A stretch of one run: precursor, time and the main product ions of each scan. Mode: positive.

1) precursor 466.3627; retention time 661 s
123.118:46 158.964:46 165.046:50 184.894:51 226.952:89 243.293:52 255.287:49 294.121:65 358.284:62 362.016:40 369.403:51 372.365:40 410.769:46 423.269:43 430.906:40 440.502:50 455.828:44 463.312:100 463.792:75 463.872:40 464.305:45 464.520:41

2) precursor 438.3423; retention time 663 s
158.972:73 185.894:100 214.935:70 253.250:54 259.149:69 305.172:67 321.855:50 371.159:76 379.193:73 385.103:90 385.274:73 402.218:56 435.221:51 435.288:61 435.354:61 435.770:56 436.214:51

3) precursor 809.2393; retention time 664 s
226.953:42 344.316:29 467.307:29 509.316:37 511.287:54 512.285:48 524.597:31 535.285:100 536.294:36 574.712:30 615.491:64 681.414:29 789.861:30 791.526:97 792.525:59 793.538:58 805.524:43 805.685:50 806.621:32 806.682:47 807.540:46 807.608:29

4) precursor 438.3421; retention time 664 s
57.070:69 189.022:63 214.253:57 229.102:71 268.314:84 279.163:66 314.253:57 324.076:71 325.715:65 371.161:100 383.078:54 396.167:60 403.768:51 435.213:63 435.379:56

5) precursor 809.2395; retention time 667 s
146.118:14 185.043:14 226.953:20 301.091:22 373.105:31 381.199:16 497.309:22 511.287:36 535.285:44 536.292:23 569.332:24 615.504:14 633.499:15 673.449:18 686.584:14 791.526:100 792.523:33 793.530:31 805.686:33 806.590:20 806.671:14 807.586:16

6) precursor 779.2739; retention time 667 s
97.080:22 125.059:19 159.070:20 185.043:19 216.968:19 338.202:18 439.153:19 517.270:19 521.293:22 590.476:38 612.566:26 658.601:20 667.538:19 674.536:26 734.479:22 775.477:24 776.491:21 776.555:20 776.651:100 777.559:56 777.640:32 777.697:28

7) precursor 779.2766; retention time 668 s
97.076:25 186.130:31 201.125:24 302.278:27 323.228:26 323.270:35 339.210:26 454.270:25 466.533:28 508.347:25 522.590:32 563.461:30 590.521:33 648.540:27 674.549:48 776.518:32 776.596:27 776.657:56 776.877:25 777.552:100 777.628:84 777.668:68

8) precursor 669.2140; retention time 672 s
127.151:27 144.077:28 172.044:31 217.108:29 226.951:100 244.954:28 294.930:27 314.277:31 316.196:34 355.284:27 362.928:26 461.043:28 498.417:31 498.890:30 528.500:26 598.414:31 666.486:33 666.503:38 666.517:61 666.628:34 666.792:27 667.455:54

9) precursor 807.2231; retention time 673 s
146.118:17 173.100:18 186.143:17 189.148:25 319.224:15 507.298:15 511.280:28 512.290:21 516.427:17 551.277:24 600.479:29 632.495:34 658.555:16 673.499:18 674.647:16 678.625:16 684.600:21 703.596:18 803.549:19 803.610:21 804.684:100 805.682:35

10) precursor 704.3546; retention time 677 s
226.954:100 323.250:22 336.256:21 362.919:26 363.924:22 378.298:28 393.316:22 420.336:37 430.916:59 434.358:53 490.420:39 517.959:24 584.905:22 636.413:38 669.462:26 670.465:25 670.520:23 686.783:22 701.558:22 702.133:35 702.560:25 702.608:28

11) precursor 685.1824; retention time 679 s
105.076:37 260.211:33 302.284:35 305.872:36 306.201:35 325.310:35 343.121:31 373.169:37 395.214:35 482.994:31 522.490:100 523.485:75 536.497:50 552.439:34 648.628:66 649.442:32 649.635:49 650.643:38 682.589:52 682.815:43 683.429:79 683.579:32

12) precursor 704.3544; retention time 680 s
158.964:22 226.955:59 250.218:30 292.225:22 348.290:28 362.926:22 378.297:100 392.321:32 420.343:37 430.912:57 434.362:27 448.377:20 476.409:34 490.421:44 504.440:18 532.467:26 669.467:35 670.472:21 700.583:18 701.485:19 702.511:22 702.606:40

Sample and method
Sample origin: Cyanobacteria
Mass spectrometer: maXis
Study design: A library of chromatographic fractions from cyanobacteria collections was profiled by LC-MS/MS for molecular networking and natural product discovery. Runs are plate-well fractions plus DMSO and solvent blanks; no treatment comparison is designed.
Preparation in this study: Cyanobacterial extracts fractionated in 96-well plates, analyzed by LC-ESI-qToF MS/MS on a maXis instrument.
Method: LC-ESI-qToF MS/MS, maXis
Title: Cyanobacteria
